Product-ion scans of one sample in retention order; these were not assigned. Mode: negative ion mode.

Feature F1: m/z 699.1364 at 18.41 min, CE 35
245.1507	8%
287.2195	5%
317.0591	5%
411.2181	24%
416.9822	6%
453.3649	6%
461.0764	32%
467.2264	21%
471.1236	14%
495.2611	12%
507.3939	6%
525.3383	66%
557.1006	13%
567.2160	100%
585.5003	66%
606.7941	5%
639.2745	21%
657.2380	15%
663.0875	7%
667.1561	21%
669.8117	11%
681.2060	10%

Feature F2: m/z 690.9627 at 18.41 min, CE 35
348.0284	100%
349.0424	60%
460.2066	8%
471.0527	33%
471.9456	25%
514.2786	26%
514.8875	14%
525.2112	14%
556.6805	6%
575.0324	46%
586.9048	15%
628.0286	9%

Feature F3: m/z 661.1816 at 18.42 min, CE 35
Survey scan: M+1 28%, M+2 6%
316.8961	5%
321.2501	8%
403.2255	7%
471.1328	14%
472.3442	10%
473.2922	26%
497.3140	6%
515.3871	13%
529.4328	3%
568.3898	4%
569.3746	17%
587.1942	35%
601.2188	4%
603.1944	4%
613.3770	6%
617.3828	5%
620.5720	5%
630.3511	23%
631.2660	100%
632.5634	7%
644.2840	5%
645.3135	22%

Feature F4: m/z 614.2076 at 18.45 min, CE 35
271.8821	11%
479.3015	24%
479.9066	78%
485.7627	16%
516.8607	68%
554.3922	32%
566.3846	33%
567.8006	94%
595.3641	72%
596.1275	100%

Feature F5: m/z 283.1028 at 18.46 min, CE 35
147.1574	3%
160.9359	2%
162.9403	4%
179.0292	4%
226.0005	10%
237.1119	100%
239.0985	9%
249.0438	6%
254.7697	3%
265.3217	13%
268.0412	39%

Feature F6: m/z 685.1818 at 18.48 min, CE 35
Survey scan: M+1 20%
217.1434	2%
303.0326	5%
321.1814	6%
343.1248	8%
345.0667	7%
363.0835	6%
521.2578	23%
539.1927	12%
551.0069	3%
581.3057	23%
625.2662	23%
667.2659	100%

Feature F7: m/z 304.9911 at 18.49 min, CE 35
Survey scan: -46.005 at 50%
115.0154	9%
132.8882	100%
174.9486	3%
245.0603	3%
259.0194	4%

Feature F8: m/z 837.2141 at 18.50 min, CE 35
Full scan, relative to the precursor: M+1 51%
358.9904	20%
477.1854	44%
661.1116	23%
739.1507	43%
765.2465	100%

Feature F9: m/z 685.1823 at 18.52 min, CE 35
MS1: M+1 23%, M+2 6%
303.1894	5%
321.1653	6%
343.0932	8%
345.0246	3%
479.1119	2%
521.2297	27%
539.3576	5%
581.3243	19%
625.2314	17%
667.1902	100%

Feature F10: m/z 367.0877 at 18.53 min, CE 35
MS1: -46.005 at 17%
175.0169	100%
202.9933	5%
218.8915	3%
220.9798	7%
243.0415	3%
250.9746	5%
261.0453	2%
265.0651	2%
276.8899	8%
289.1791	3%
293.1299	5%
306.9964	14%
321.1314	44%
322.9621	18%
323.6514	8%
325.1954	2%
348.8277	51%

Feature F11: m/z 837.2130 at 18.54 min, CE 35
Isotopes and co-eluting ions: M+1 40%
446.4263	21%
489.7396	21%
649.9252	6%
660.8622	24%
699.3367	22%
703.0681	34%
733.4758	100%
818.6321	53%

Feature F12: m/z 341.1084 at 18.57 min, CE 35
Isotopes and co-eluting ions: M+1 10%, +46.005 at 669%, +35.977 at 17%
101.0210	5%
113.0068	30%
118.8756	17%
124.9723	3%
131.0760	4%
133.1611	7%
142.9854	24%
148.9501	5%
160.9844	22%
178.8934	100%
257.0464	3%
280.9655	3%
295.1708	12%
323.1435	7%

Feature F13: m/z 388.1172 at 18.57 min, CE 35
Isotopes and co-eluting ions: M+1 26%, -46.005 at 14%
341.3018	15%
342.1739	100%

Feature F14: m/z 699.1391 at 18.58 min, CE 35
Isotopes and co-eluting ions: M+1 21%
287.1554	8%
317.2237	9%
375.3014	12%
401.1379	9%
411.2096	55%
419.2585	10%
429.2941	23%
449.1622	19%
461.1735	57%
467.3490	22%
495.3718	22%
507.4207	13%
525.2996	26%
567.2396	100%
568.0970	10%
581.5097	9%
585.2641	88%
610.6449	9%
639.2815	58%
657.1419	20%
667.1436	58%
681.1351	33%

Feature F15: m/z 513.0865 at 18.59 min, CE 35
160.8589	7%
171.0345	14%
341.2432	100%
342.9597	2%
351.1934	5%
379.0787	4%
397.0163	6%
416.9587	5%
453.2579	10%
466.6987	3%
470.2166	4%

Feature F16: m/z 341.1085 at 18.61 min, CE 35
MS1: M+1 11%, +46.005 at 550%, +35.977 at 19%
100.9786	6%
112.9798	15%
118.9128	15%
125.1021	3%
131.0195	8%
143.0088	17%
148.9884	7%
160.9461	28%
178.9341	100%
207.0876	2%
280.9795	3%
295.0004	23%
297.0080	4%
323.1200	7%

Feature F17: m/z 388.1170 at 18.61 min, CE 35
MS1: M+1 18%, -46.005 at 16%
341.2584	14%
342.1594	100%

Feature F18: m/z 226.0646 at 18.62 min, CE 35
125.1632	16%
135.8411	8%
138.0848	25%
142.0045	25%
157.9258	7%
172.9179	14%
178.7894	20%
180.1342	100%
182.1037	80%
208.0400	13%

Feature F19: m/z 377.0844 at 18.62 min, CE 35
197.0433	3%
215.0219	11%
305.2369	2%
331.1862	4%
333.0974	4%
341.1863	100%
358.9445	3%

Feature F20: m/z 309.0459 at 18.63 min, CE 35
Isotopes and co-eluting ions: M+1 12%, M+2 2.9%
115.1445	2%
130.0861	4%
132.9978	100%
133.9586	75%
142.9135	2%
144.1606	2%
161.7958	3%
174.9798	35%
175.8312	6%
178.0583	10%
191.1742	3%
231.0806	2%
240.2725	6%
263.9828	7%
265.2348	4%
269.2484	11%
283.1729	8%
292.1679	17%
296.2687	10%

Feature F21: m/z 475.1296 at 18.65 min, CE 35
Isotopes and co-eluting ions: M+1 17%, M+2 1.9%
264.7938	9%
295.3544	26%
303.1959	27%
341.2025	96%
341.9216	33%
343.2046	15%
346.8258	78%
383.0552	11%
385.2316	59%
411.4950	50%
423.4123	18%
429.0010	88%
430.8543	100%
439.4691	44%
455.3300	6%
456.7689	15%
457.5266	21%
458.9788	9%

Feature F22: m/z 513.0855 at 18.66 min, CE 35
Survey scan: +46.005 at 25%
170.9402	24%
242.8571	3%
287.2572	16%
341.1915	100%
379.4109	2%
423.0200	8%
435.1993	11%
453.3421	24%
467.1967	6%
495.0031	11%

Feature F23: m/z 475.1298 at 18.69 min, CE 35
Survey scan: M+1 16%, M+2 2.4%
133.0046	35%
233.0146	12%
234.1524	17%
259.0212	26%
281.1167	6%
298.7555	5%
329.1987	18%
341.1909	21%
360.6501	15%
385.3488	100%
401.4821	6%
412.9114	73%
427.2259	16%
429.7105	5%
431.1280	14%
431.9944	11%
439.2324	8%
455.0788	28%
456.3037	53%
457.4744	49%

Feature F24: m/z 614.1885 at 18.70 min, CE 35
404.3218	26%
432.8164	10%
437.8730	16%
481.8123	32%
483.7036	12%
568.2997	14%
569.9161	40%
595.6751	100%

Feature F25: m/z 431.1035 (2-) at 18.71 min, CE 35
144.9938	3%
178.8150	2%
243.1069	4%
255.1077	13%
284.8964	6%
301.2088	2%
332.9081	7%
341.1659	100%
342.7457	7%
343.3477	4%
351.1828	5%
354.8273	4%
356.9512	4%
359.1105	8%
368.0312	4%
371.5322	4%
384.3007	7%
385.0822	30%
394.7651	4%
411.1524	8%

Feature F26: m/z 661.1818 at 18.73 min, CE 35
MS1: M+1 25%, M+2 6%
453.3807	8%
471.2452	59%
472.2808	35%
496.2302	4%
513.2570	18%
514.3132	24%
567.3295	8%
568.1760	11%
570.3397	4%
585.2655	17%
586.2510	45%
587.3035	4%
588.4406	3%
602.4349	15%
612.4319	4%
618.5703	4%
619.4585	8%
620.3815	8%
629.2972	67%
630.2713	100%
643.3677	16%
644.3766	32%

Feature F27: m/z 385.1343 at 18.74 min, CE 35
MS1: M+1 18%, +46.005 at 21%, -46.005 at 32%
174.9977	4%
339.1584	100%

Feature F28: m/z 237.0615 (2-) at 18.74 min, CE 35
70.9688	4%
74.9676	4%
117.5766	5%
119.2217	4%
120.9827	3%
129.0249	11%
130.9585	6%
132.9821	3%
135.0655	5%
158.9969	22%
164.8162	2%
172.3267	3%
190.9456	100%
192.9301	21%
193.7935	2%
203.0385	7%
205.1645	12%
219.0322	56%
221.0103	60%

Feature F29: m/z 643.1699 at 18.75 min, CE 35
272.2079	3%
303.1852	13%
321.1866	3%
338.3216	3%
411.2933	4%
479.3488	12%
497.1832	7%
539.3349	27%
553.1121	4%
611.0322	8%
625.2516	100%

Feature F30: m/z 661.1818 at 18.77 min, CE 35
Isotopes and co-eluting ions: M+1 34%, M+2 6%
411.2175	4%
435.1472	4%
436.3393	5%
453.5119	10%
471.2249	78%
472.3787	58%
495.3453	6%
513.1910	20%
514.2857	13%
567.4929	9%
568.2938	14%
585.3302	25%
586.2895	46%
601.5558	10%
602.3522	11%
612.0758	8%
619.3306	11%
620.3460	14%
629.3008	100%
630.3051	100%
643.3701	23%
644.2723	30%

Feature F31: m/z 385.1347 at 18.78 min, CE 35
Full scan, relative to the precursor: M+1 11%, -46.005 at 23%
175.0773	4%
339.2516	100%

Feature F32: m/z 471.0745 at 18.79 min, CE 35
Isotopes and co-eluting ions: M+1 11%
341.1891	10%
387.0855	33%
424.9876	100%

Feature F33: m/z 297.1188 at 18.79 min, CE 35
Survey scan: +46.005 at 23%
89.0054	11%
100.9736	3%
113.0892	3%
119.0142	3%
129.0374	2%
135.0870	11%
160.9734	11%
167.0797	3%
169.0354	2%
178.9048	6%
212.8480	5%
225.2031	8%
251.1310	100%
253.1982	36%
258.8099	2%
279.3259	4%
282.1265	4%

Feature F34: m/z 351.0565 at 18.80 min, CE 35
115.0396	4%
158.9073	2%
160.9365	4%
170.9513	8%
175.0528	100%
255.0771	2%
256.9522	3%
261.0338	10%
281.2094	4%
305.0820	31%
307.1135	10%
308.3828	2%
332.3468	5%
333.1015	5%

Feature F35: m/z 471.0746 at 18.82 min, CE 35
341.0857	12%
387.0014	41%
424.9764	100%

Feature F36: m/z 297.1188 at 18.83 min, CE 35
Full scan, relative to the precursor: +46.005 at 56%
88.9816	8%
112.9834	6%
135.0984	4%
143.0330	3%
161.0166	3%
179.1329	8%
191.0355	3%
196.9879	2%
205.0107	4%
251.1432	100%
253.0232	22%
279.2676	10%
280.2963	4%
282.2573	3%

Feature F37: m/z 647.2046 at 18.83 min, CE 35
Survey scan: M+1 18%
245.0711	8%
265.1287	38%
283.1349	9%
298.8195	8%
304.8914	52%
391.2386	11%
397.2829	69%
415.2794	67%
500.9839	18%
511.2608	12%
529.1109	13%
546.9984	12%
556.9793	11%
568.1353	19%
569.3259	23%
573.5286	12%
586.7943	73%
587.4731	66%
599.4694	7%
600.8632	17%
605.3224	95%
615.4089	100%

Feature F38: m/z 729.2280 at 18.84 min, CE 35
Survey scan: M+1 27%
293.1655	15%
385.9158	13%
387.2694	75%
536.9546	11%
550.8890	47%
552.8444	31%
553.5140	37%
585.7408	25%
593.3821	21%
605.1207	27%
667.2228	29%
682.9161	100%
685.2067	15%

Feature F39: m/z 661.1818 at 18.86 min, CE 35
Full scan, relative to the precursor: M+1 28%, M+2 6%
411.3273	4%
435.2542	3%
453.2495	7%
471.3061	77%
495.3070	6%
513.2530	15%
525.4080	3%
567.3327	9%
569.1721	3%
585.3582	36%
601.2680	14%
611.4243	3%
619.3334	10%
629.3642	100%
643.3399	33%

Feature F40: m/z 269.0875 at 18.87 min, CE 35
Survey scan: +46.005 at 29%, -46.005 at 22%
88.9003	3%
133.0503	19%
148.8898	2%
176.8971	2%
196.9778	3%
201.1510	3%
223.0200	100%
225.0358	12%
226.1144	2%
227.0116	4%

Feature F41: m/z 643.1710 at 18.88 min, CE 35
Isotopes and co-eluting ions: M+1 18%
271.7319	3%
303.1375	9%
321.0958	8%
337.9273	4%
479.1267	19%
497.2475	11%
539.2021	34%
625.1476	100%

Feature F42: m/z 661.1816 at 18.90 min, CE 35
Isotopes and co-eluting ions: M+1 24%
411.2322	5%
435.2565	4%
453.2266	3%
471.2407	67%
495.2269	5%
513.2932	14%
567.2748	13%
585.3225	38%
587.3267	2%
601.2922	12%
611.3007	2%
619.2692	10%
629.2798	100%
643.2901	23%

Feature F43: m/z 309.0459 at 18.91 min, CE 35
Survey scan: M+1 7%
114.9911	5%
129.0110	5%
132.9894	100%
174.9874	18%
225.1078	2%
262.9780	6%
291.0760	8%

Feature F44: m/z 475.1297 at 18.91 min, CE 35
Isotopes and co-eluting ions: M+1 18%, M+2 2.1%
256.8994	38%
263.2313	17%
306.0977	49%
347.0570	100%
360.0406	30%
372.1616	10%
383.2103	56%
388.9866	13%
430.2625	35%
432.1772	34%
456.2501	60%

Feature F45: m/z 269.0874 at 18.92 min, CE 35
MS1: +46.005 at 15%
132.9742	22%
149.0599	5%
151.0125	3%
178.9068	5%
185.0688	3%
223.0970	100%
225.0518	13%
251.0868	5%

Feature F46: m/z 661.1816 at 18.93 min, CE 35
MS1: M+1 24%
294.9794	8%
321.1641	8%
323.0380	13%
403.1480	8%
435.2827	6%
453.0870	11%
471.3595	7%
472.1814	34%
473.2980	69%
515.2849	36%
527.4195	11%
567.2154	8%
568.4728	31%
569.3670	15%
585.1787	14%
586.3454	22%
587.1968	35%
602.2031	13%
603.3303	17%
621.4218	13%
631.1443	100%
645.2714	51%

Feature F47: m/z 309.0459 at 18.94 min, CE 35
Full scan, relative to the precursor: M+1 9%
114.9953	5%
128.9161	4%
132.9607	100%
174.9729	16%
263.0449	6%
291.1182	7%

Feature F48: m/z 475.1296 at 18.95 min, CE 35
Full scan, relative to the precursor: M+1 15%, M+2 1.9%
191.1478	11%
202.9870	24%
246.0190	11%
286.1344	10%
298.9306	33%
341.0568	23%
386.2972	15%
392.2994	23%
414.0186	10%
430.1306	31%
432.0662	21%
437.9898	9%
457.7891	100%
458.3952	18%

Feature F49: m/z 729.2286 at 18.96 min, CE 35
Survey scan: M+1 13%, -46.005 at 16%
385.0843	39%
385.9466	25%
387.1100	12%
490.5992	60%
550.7082	14%
552.9404	100%
561.7502	64%
604.3058	45%
622.5074	63%
683.0825	15%
712.8222	9%

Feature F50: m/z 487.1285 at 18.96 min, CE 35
144.9934	100%
230.8507	9%
307.0587	13%
339.2707	9%
341.2965	71%
344.0499	10%
353.1081	17%
357.9951	35%
366.3056	32%
370.3594	12%
385.2035	10%
399.1365	39%
439.7664	10%
441.0695	61%
444.2483	10%
451.2781	5%
469.0832	60%

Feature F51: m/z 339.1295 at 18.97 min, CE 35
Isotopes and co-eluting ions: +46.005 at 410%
100.9717	3%
129.1363	3%
161.0378	9%
206.9807	100%
223.0344	2%
240.9409	6%
255.1189	4%
279.0451	2%
293.2030	19%
311.2538	3%
321.1532	9%

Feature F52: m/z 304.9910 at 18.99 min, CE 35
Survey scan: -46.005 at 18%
115.0275	7%
132.9853	100%
258.9842	7%
287.0558	2%

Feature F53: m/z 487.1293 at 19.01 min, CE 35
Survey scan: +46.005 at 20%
145.0453	100%
296.7903	4%
311.1357	7%
341.2813	34%
342.9286	6%
344.1710	10%
352.7918	30%
357.6881	4%
358.9631	12%
361.0987	11%
397.0873	8%
403.1730	47%
425.4848	19%
440.0172	26%
441.0774	62%
445.0222	9%
450.4435	17%
454.3593	15%
467.0523	57%
469.0331	43%

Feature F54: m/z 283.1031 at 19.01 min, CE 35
103.0804	2%
121.0644	3%
162.9932	6%
179.1234	3%
221.2128	2%
237.0908	100%
238.0774	2%
239.0736	26%
248.9720	6%
255.0936	6%
265.1206	5%
268.1327	44%

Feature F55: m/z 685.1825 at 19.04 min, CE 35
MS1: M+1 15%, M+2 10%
303.1836	5%
321.2308	3%
342.9594	9%
344.9393	3%
363.2900	3%
479.1513	3%
495.2958	5%
521.1214	15%
539.2278	12%
581.3881	12%
600.9910	2%
609.3617	3%
625.2643	13%
667.2593	100%

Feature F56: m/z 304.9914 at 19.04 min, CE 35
114.9895	7%
132.9223	100%
259.0316	7%
286.8038	2%

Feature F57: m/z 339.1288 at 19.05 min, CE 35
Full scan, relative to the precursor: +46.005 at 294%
112.9767	3%
160.9717	7%
207.1124	100%
241.1214	5%
279.2675	3%
293.0483	13%
295.1555	2%
321.2309	3%

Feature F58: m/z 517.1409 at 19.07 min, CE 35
174.8872	25%
333.0944	30%
341.3586	40%
342.3541	30%
343.3301	47%
412.8129	30%
425.3336	40%
443.0155	48%
471.4592	100%
499.3068	14%

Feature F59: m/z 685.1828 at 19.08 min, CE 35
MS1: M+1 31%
303.1003	6%
321.1958	7%
343.0637	17%
345.1427	3%
363.2260	2%
437.1054	4%
479.3943	3%
503.2797	3%
521.3295	27%
539.1763	7%
581.1585	16%
593.5489	3%
609.3923	2%
625.3657	20%
666.6664	8%
667.3371	100%

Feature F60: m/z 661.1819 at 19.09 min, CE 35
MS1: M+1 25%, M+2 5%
323.2243	18%
403.2855	8%
430.4579	12%
455.3577	7%
471.2217	41%
472.3271	27%
473.2686	64%
480.9476	10%
515.0662	8%
529.1326	14%
569.2247	12%
585.4199	10%
586.3477	33%
587.3055	35%
602.4479	11%
603.2836	14%
620.2345	15%
629.7286	7%
630.5137	41%
631.2548	100%
644.5671	15%
645.4055	26%

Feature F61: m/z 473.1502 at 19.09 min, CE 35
132.8588	8%
151.0289	2%
174.9920	3%
177.0828	6%
201.2014	3%
215.0464	3%
291.0614	7%
336.3082	7%
341.0728	13%
344.3178	8%
385.3988	5%
387.0139	64%
387.9345	4%
389.1411	24%
426.2701	10%
427.1100	100%
436.1546	2%
441.1329	11%
453.0826	11%
455.0673	8%

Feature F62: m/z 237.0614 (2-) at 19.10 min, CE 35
91.0375	3%
145.9127	2%
147.0948	4%
159.1065	11%
190.9682	100%
192.9348	7%
203.1080	8%
205.1228	9%
218.9936	56%
221.0568	54%
222.0883	3%

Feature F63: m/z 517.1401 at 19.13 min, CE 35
174.9934	50%
176.9619	11%
307.1129	47%
333.0657	32%
335.0511	30%
337.3025	17%
340.9453	25%
345.1446	32%
355.1396	44%
383.1164	100%
451.7342	12%
453.0451	9%
471.4363	29%
472.9977	25%
496.3578	56%

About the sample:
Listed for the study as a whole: Petroselinum crispum, blank sample
Acquired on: LTQ-FT (Thermo Fisher Scientific)
This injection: organism: Petroselinum crispum; treatment: cultivation shelf grown; cultivar: Paramount
Title: LC-MS analysis of parsley
